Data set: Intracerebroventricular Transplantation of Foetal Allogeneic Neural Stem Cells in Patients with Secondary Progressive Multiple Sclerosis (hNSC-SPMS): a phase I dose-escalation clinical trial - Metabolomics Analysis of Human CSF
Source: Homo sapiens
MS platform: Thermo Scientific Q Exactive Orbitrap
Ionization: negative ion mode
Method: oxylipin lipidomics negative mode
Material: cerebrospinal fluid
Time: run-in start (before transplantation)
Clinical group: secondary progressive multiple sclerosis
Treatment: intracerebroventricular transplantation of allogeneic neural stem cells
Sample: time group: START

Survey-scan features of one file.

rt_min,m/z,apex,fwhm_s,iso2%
3.03,176.9614,2.0e4,56,-
3.04,299.1865,3.1e4,8,-
3.05,281.1371,4.2e4,7,-
3.07,317.1969,5.1e4,2,-
3.08,375.0246,2.2e5,3,17
3.08,357.0141,1.0e5,4,19
3.10,229.1442,1.1e5,8,-
3.10,173.1175,9.2e4,23,-
3.10,413.9748,5.6e4,2,-
3.10,317.0543,3.2e4,3,-
3.10,365.0346,2.9e4,2,-
3.10,251.1264,2.0e4,6,-
3.11,315.0580,2.4e5,3,-
3.11,351.0346,8.9e4,2,45
3.11,403.9460,8.0e4,2,-
3.11,291.0160,7.8e4,2,-
3.11,316.0573,4.8e4,2,-
3.11,300.0431,4.5e4,3,-
3.11,405.9429,3.6e4,2,-
3.11,439.1528,3.6e4,9,-
3.11,385.0213,3.5e4,2,-
3.11,359.0220,2.9e4,2,-
3.11,295.1552,2.9e4,3,-
3.11,301.0409,2.3e4,2,-
3.12,127.0386,2.9e4,7,-
3.12,217.1123,2.9e4,64,-
3.12,239.0920,2.4e4,2,-
3.13,249.1131,5.2e4,6,-
3.13,240.0639,4.0e4,8,-
3.15,256.1918,2.6e4,2,-
3.16,221.1180,1.2e5,7,-
3.16,241.1808,4.3e4,148,-
3.16,289.1059,3.5e4,7,-
3.18,127.0386,2.7e4,4,-
3.19,259.1188,2.2e4,12,-
3.20,223.1336,2.8e5,2,-
3.20,195.1385,2.4e4,2,-
3.20,127.0386,2.5e4,2,-
3.20,223.3758,2.4e4,3,-
3.21,315.1813,1.4e5,3,-
3.22,160.8918,6.8e4,149,-
3.22,253.1445,6.5e4,4,-
3.22,130.9825,4.1e4,146,-
3.22,337.1635,2.7e4,3,-
3.23,209.1542,1.3e5,4,-
3.23,321.1321,2.3e4,4,-
3.25,271.1915,2.6e4,12,-
3.25,361.1330,2.5e4,2,-
3.26,204.9399,2.5e4,52,-
3.27,300.0256,7.2e4,6,-
3.27,209.0666,4.9e4,75,-
3.27,193.0863,1.1e5,3,-
3.27,240.0638,6.9e4,5,-
3.27,359.0216,6.4e4,3,-
3.27,301.0235,5.1e4,7,-
3.27,255.0545,4.7e4,3,-
3.27,427.0325,3.0e4,4,-
3.27,659.1568,2.2e4,8,-
3.27,405.2650,2.1e4,1,-
3.28,300.0426,2.7e5,2,-
3.28,316.0571,2.2e5,2,-
3.28,403.9458,1.5e5,3,42
3.28,413.9748,1.1e5,3,-
3.28,371.9753,1.0e5,2,-
3.28,297.5816,8.7e4,1,-
3.28,370.9772,7.0e4,3,-
3.28,371.0661,6.8e4,147,-
3.28,684.0363,5.9e4,2,-
3.28,317.6249,5.9e4,2,-
3.28,292.0156,5.9e4,3,-
3.28,293.0129,5.5e4,2,-
3.28,397.0034,5.4e4,2,-
3.28,372.9729,5.1e4,2,-
3.28,387.0975,4.9e4,50,-
3.28,223.3749,4.7e4,2,-
3.28,316.4451,4.5e4,2,-
3.28,399.0100,4.3e4,2,-
3.28,416.9618,4.2e4,2,-
3.28,390.0768,4.0e4,148,-
3.28,368.9771,3.8e4,2,-
3.28,405.0893,3.6e4,2,-
3.28,282.9951,3.5e4,3,-
3.28,358.0145,3.4e4,3,-
3.28,559.9964,3.2e4,2,-
3.28,210.9549,2.8e4,2,-
3.28,463.9569,2.6e4,3,-
3.28,355.0288,2.6e4,2,-
3.28,137.0264,2.5e4,47,-
3.28,438.9652,2.4e4,2,-
3.28,343.0523,2.1e4,3,-
3.28,639.1283,1.9e4,46,-
3.28,367.0345,1.9e4,2,-
3.28,407.0687,2.9e5,2,18
3.28,385.0238,2.6e5,2,11
3.28,320.0327,2.3e5,2,-
3.28,357.0154,1.3e5,2,-
3.28,301.0057,1.2e5,2,-
3.28,301.0406,1.2e5,2,-
3.28,686.0123,1.1e5,2,32
3.28,419.9602,1.1e5,2,-
3.28,434.9911,1.1e5,2,22
3.28,154.9463,1.0e5,2,-
3.28,227.9859,9.5e4,2,-
3.28,208.9752,9.4e4,2,-
3.28,418.9621,9.0e4,2,-
3.28,321.0301,8.5e4,2,-
3.28,421.0844,8.3e4,2,-
3.28,527.0208,8.1e4,2,-
3.28,454.9814,7.5e4,2,-
3.28,245.9965,7.2e4,2,-
3.28,400.9892,6.1e4,2,-
3.28,420.9583,6.0e4,2,-
3.28,246.9940,5.4e4,2,-
3.28,453.0124,5.2e4,2,-
3.28,364.9312,5.1e4,2,-
3.28,436.9702,4.4e4,1,-
3.28,385.0116,4.4e4,2,-
3.28,561.9754,4.2e4,2,-
3.28,431.0310,3.9e4,3,-
3.28,215.0044,3.7e4,3,-
3.28,507.0307,3.5e4,2,-
3.28,383.0329,3.3e4,2,-
3.28,359.0020,3.2e4,2,-
3.28,409.9315,3.2e4,2,-
3.28,405.0274,2.9e4,2,-
3.28,377.0043,2.8e4,1,-
3.28,393.0532,2.8e4,2,-
3.28,486.9497,2.7e4,2,-
3.28,435.0993,2.6e4,2,-
3.28,468.9763,2.6e4,3,-
3.28,408.9328,2.4e4,1,-
3.28,415.0143,2.3e4,2,-
3.28,228.9658,2.3e4,1,-
3.28,488.9465,2.1e4,2,-
3.28,131.0603,2.0e4,3,-
3.29,287.0445,1.6e5,2,-
3.29,375.0245,1.5e5,3,16
3.29,272.9924,1.2e5,2,-
3.29,227.1650,1.0e5,9,-
3.29,228.9834,6.4e4,2,-
3.29,461.9596,5.8e4,3,-
3.29,487.9480,3.0e4,2,-
3.29,271.2281,2.9e4,97,-
3.29,267.0724,2.6e4,101,-
3.29,405.0528,2.6e4,2,-
3.29,567.0886,2.4e4,92,-
3.29,410.9297,2.3e4,2,-
3.29,433.0102,2.0e4,5,-
3.29,582.1415,1.1e5,146,-
3.29,261.0986,3.8e4,8,-
3.29,283.2645,3.8e4,24,-
3.29,446.9945,2.9e4,2,-
3.29,359.0843,2.7e4,12,-
3.29,207.1134,2.1e4,5,-
3.30,156.9801,3.8e4,72,-
3.30,202.9391,1.9e4,52,-
3.31,316.9480,2.0e4,4,-
3.31,194.0487,2.0e4,57,-
3.32,745.1392,2.1e4,88,-
3.33,177.0913,3.3e4,4,-
3.33,285.2072,2.6e4,10,-
3.35,135.0471,3.6e4,66,-
3.36,329.2336,1.9e5,5,-
3.37,159.9747,7.7e4,76,-
3.37,164.8947,5.3e4,148,-
3.38,657.1582,1.3e5,144,-
3.38,593.1227,1.1e5,77,-
3.38,373.9528,2.0e5,3,-
3.38,269.2124,1.5e5,122,-
3.39,243.0353,2.7e5,3,-
3.39,158.9776,1.2e5,157,-
3.39,143.0703,1.1e5,157,-
3.39,355.0285,2.4e5,6,-
3.39,121.0281,2.2e5,2,-
3.39,510.1192,2.1e5,11,-
3.39,384.9497,1.9e5,3,-
3.39,375.0240,1.6e5,6,-
3.39,130.0398,1.5e5,38,-
3.39,340.9845,1.2e5,4,-
3.39,199.1334,1.2e5,60,-
3.40,221.0481,2.9e5,2,-
3.40,150.0077,2.8e5,3,-
3.40,463.2340,2.8e5,5,-
3.40,206.9960,2.4e5,3,-
3.40,357.0139,1.9e5,3,-
3.40,600.0258,1.8e5,3,-
3.40,309.0312,1.6e5,3,-
3.40,365.0342,1.4e5,2,-
3.40,150.9875,1.4e5,2,-
3.40,162.8925,1.3e5,100,-
3.40,530.0426,9.0e4,4,-
3.40,351.0343,2.5e5,2,-
3.40,277.0334,1.8e5,3,-
3.40,307.0467,1.4e5,4,-
3.40,222.3181,1.3e5,3,-
3.40,192.9803,1.3e5,3,-
3.40,608.0371,8.1e4,3,-
3.41,535.0365,1.8e5,4,-
3.41,381.9663,1.5e5,4,-
3.41,203.0596,1.2e5,75,-
3.41,730.1784,1.1e5,6,-
3.41,187.1332,9.1e4,14,-
3.41,656.1604,2.2e5,137,-
3.41,224.6721,1.4e5,4,-
3.42,779.3653,1.1e5,1,-
3.42,383.9496,8.2e4,1,-
3.43,581.1407,2.7e5,183,-
3.43,101.9323,6.2e4,5,-
3.43,132.8666,5.8e4,3,-
3.43,128.0340,5.4e4,30,-
3.43,729.1787,1.1e5,112,-
3.43,343.9790,8.8e4,2,-
3.43,147.9201,8.0e4,14,-
3.44,583.1385,1.3e5,22,-
3.44,123.0551,8.4e4,26,-
3.44,464.2371,5.7e4,3,-
3.44,376.0245,4.1e4,2,-
3.44,139.0500,3.9e4,3,-
3.44,505.9801,1.1e5,4,-
3.44,137.0708,7.8e4,21,-
3.44,208.9529,5.2e4,3,-
3.44,165.0658,5.0e4,4,-
3.44,167.0816,4.3e4,8,-
3.45,655.1598,2.8e5,205,-
3.45,497.0928,1.7e5,27,-
3.45,165.0183,4.3e4,5,-
3.45,148.9176,3.9e4,8,-
3.45,108.0441,3.6e4,7,-
3.45,164.0818,6.4e4,4,-
3.45,302.9848,5.8e4,2,-
3.45,430.0058,5.2e4,3,-
3.45,127.0864,5.2e4,11,-
3.45,363.9249,4.7e4,2,-
3.45,102.9554,4.4e4,9,-
3.45,102.9320,3.8e4,2,-
3.45,117.0179,3.7e4,3,-
3.45,124.0503,3.6e4,24,-
3.45,137.0344,3.1e4,4,-
3.45,111.0074,3.0e4,6,-
3.45,135.0286,2.8e4,4,-
3.46,593.1223,1.2e5,33,-
3.46,146.9819,7.7e4,19,-
3.46,658.1578,6.0e4,27,-
3.46,385.9784,5.6e4,2,-
3.46,217.1116,4.8e4,5,-
3.46,153.1022,3.2e4,56,-
3.46,179.0702,2.6e4,2,-
3.46,243.1601,2.2e5,4,-
3.46,118.9254,5.6e4,2,-
3.46,199.9404,4.6e4,21,-
3.46,231.9315,3.8e4,12,-
3.46,745.1389,3.5e4,3,-
3.46,132.9222,3.3e4,25,-
3.46,173.0296,3.2e4,11,-
3.46,127.0387,3.1e4,5,-
3.46,151.0389,2.3e4,3,-
3.47,158.8920,5.5e4,25,-
3.47,168.0657,2.1e4,25,-
3.47,110.0597,2.0e4,4,-
3.47,494.1097,9.7e4,2,-
3.47,201.0760,4.1e4,4,-
3.47,156.9981,3.8e4,4,-
3.47,130.9824,3.7e4,10,-
3.47,134.0460,3.6e4,28,-
3.47,147.0552,2.7e4,2,-
3.48,192.9280,6.0e4,22,-
3.48,181.0975,3.7e4,34,-
3.48,228.0252,3.0e4,4,-
3.48,144.9223,2.8e4,19,-
3.48,137.0232,2.6e4,14,-
3.48,261.9138,2.4e4,10,-
3.48,226.9969,2.3e4,6,-
3.48,202.1077,2.2e4,15,-
3.48,299.1861,2.0e4,4,-
3.48,138.0661,2.0e4,15,-
3.48,582.1409,1.4e5,38,-
3.48,346.0540,8.1e4,3,-
3.48,168.1020,3.8e4,27,-
3.48,215.0535,3.7e4,13,-
3.48,183.8970,2.7e4,1,-
3.48,493.0693,2.4e4,3,-
3.48,161.0121,2.3e4,9,-
3.49,222.6793,2.5e5,1,-
3.49,171.0189,4.7e4,5,-
3.49,162.0186,4.4e4,18,-
3.49,190.9277,3.3e4,11,-
3.49,584.1388,3.3e4,26,-
3.49,645.1305,3.1e4,17,-
3.49,267.0723,3.0e4,15,-
3.49,136.8934,3.0e4,14,-
3.49,245.9833,2.3e4,2,-
3.49,111.0550,2.2e4,6,-
3.50,125.0344,3.3e4,34,-
3.50,148.0505,3.2e4,27,-
3.50,163.0867,3.0e4,27,-
3.50,195.1134,2.4e4,2,-
3.50,358.0139,2.2e4,6,-
3.50,158.0812,2.1e4,33,-
3.50,114.0740,1.9e4,5,-
3.50,247.1698,2.6e4,2,-
3.50,255.1219,2.2e4,3,-
3.50,238.9547,2.2e4,3,-
3.50,146.0812,1.9e4,31,-
3.50,182.9207,1.9e4,4,-
3.51,373.0450,2.2e5,3,-
3.51,270.2073,7.8e4,3,-
3.51,161.8931,4.9e4,24,-
3.51,375.0421,4.2e4,3,-
3.51,355.9448,2.0e4,8,-
3.51,160.8917,7.6e4,25,-
3.51,154.0862,5.6e4,36,-
3.51,127.0136,2.3e4,32,-
3.51,365.9215,1.9e4,6,-
3.52,149.9358,7.0e4,20,-
3.52,135.0551,3.0e4,21,-
3.52,328.9038,2.3e4,5,-
3.52,109.0394,1.4e5,30,-
3.52,499.0898,9.3e4,25,-
3.52,118.9255,5.9e4,6,-
3.52,223.1192,4.6e4,3,-
3.52,114.0183,2.2e4,23,-
3.53,227.1282,5.6e4,8,-
3.53,138.0549,3.8e4,52,-
3.53,105.0444,2.9e4,22,-
3.54,180.9724,8.1e4,15,-
3.54,224.3786,3.6e4,4,-
3.54,222.9378,3.5e4,4,-
3.54,573.1088,3.5e4,18,-
3.54,152.9775,2.9e4,13,-
3.54,245.9466,2.5e4,18,-
3.55,224.6710,2.2e4,2,-
3.55,329.1968,2.1e4,3,-
3.55,223.6766,3.1e4,4,-
3.55,155.0703,2.7e4,21,-
3.55,202.9388,2.2e4,23,-
3.55,194.9234,2.2e4,22,-
3.56,127.0386,2.3e4,3,-
3.56,207.9308,2.3e4,13,-
3.57,191.1072,4.5e4,4,-
3.57,431.2645,3.5e4,5,-
3.57,235.9438,3.5e4,11,-
3.57,209.1176,2.1e4,5,-
3.57,459.2026,1.5e5,2,-
3.57,303.9886,8.4e4,23,-
3.57,150.0662,7.3e4,57,-
3.57,211.1332,5.4e4,6,-
3.58,289.9367,1.2e5,19,-
3.58,500.0900,3.9e4,20,-
3.58,309.1706,2.5e4,3,-
3.58,191.9464,2.1e4,16,-
3.58,139.0154,2.0e4,6,-
3.58,253.9548,2.0e4,10,-
3.58,292.9951,3.8e4,4,-
3.58,146.9375,3.5e4,20,-
3.58,505.0930,2.3e4,2,-
3.58,195.1133,2.0e4,29,-
3.58,152.0706,2.0e4,17,-
3.58,583.1095,2.0e4,2,-
3.58,119.0602,1.9e4,16,-
3.58,417.9807,1.9e4,3,-
3.59,351.0343,1.9e5,4,42
3.59,515.1215,1.5e5,3,-
3.59,204.9399,2.8e4,34,-
3.59,208.9757,2.8e4,3,-
3.59,316.0573,2.4e4,4,-
3.59,111.0550,1.9e4,8,-
3.60,249.9780,1.4e5,15,-
3.60,235.9257,3.7e4,12,-
3.60,405.0896,2.7e4,3,-
3.60,154.0499,2.1e4,33,-
3.60,267.1604,2.0e4,19,-
3.60,315.0580,1.1e5,4,-
3.60,161.9611,2.0e4,17,-
3.60,160.9977,1.9e4,16,-
3.60,142.0498,1.9e4,30,-
3.61,361.0634,4.9e4,3,-
3.61,127.0386,3.3e4,11,-
3.61,243.0177,3.1e4,2,-
3.61,601.3230,9.4e4,3,-
3.61,118.9255,5.8e4,3,-
3.61,279.9080,2.5e4,14,-
3.61,206.9721,2.4e4,13,-
3.62,221.0817,2.8e5,5,-
3.62,289.0691,3.8e4,3,-
3.63,445.2961,1.1e5,3,-
3.63,325.2495,5.6e4,3,-
3.63,134.8934,4.5e4,30,-
3.63,533.2390,2.9e4,3,-
3.63,239.9030,2.3e4,13,-
3.63,222.6793,1.2e5,4,-
3.63,419.0508,5.2e4,3,-
3.63,427.0322,3.4e4,2,-
3.63,513.2836,2.1e4,1,-
3.64,173.0810,5.8e4,31,-
3.65,167.0192,2.0e5,2,-
3.65,151.0053,1.3e5,4,-
3.65,187.0968,1.1e5,28,-
3.65,150.0118,6.6e4,3,-
3.65,532.0380,5.8e4,3,-
3.65,150.9877,5.5e4,3,-
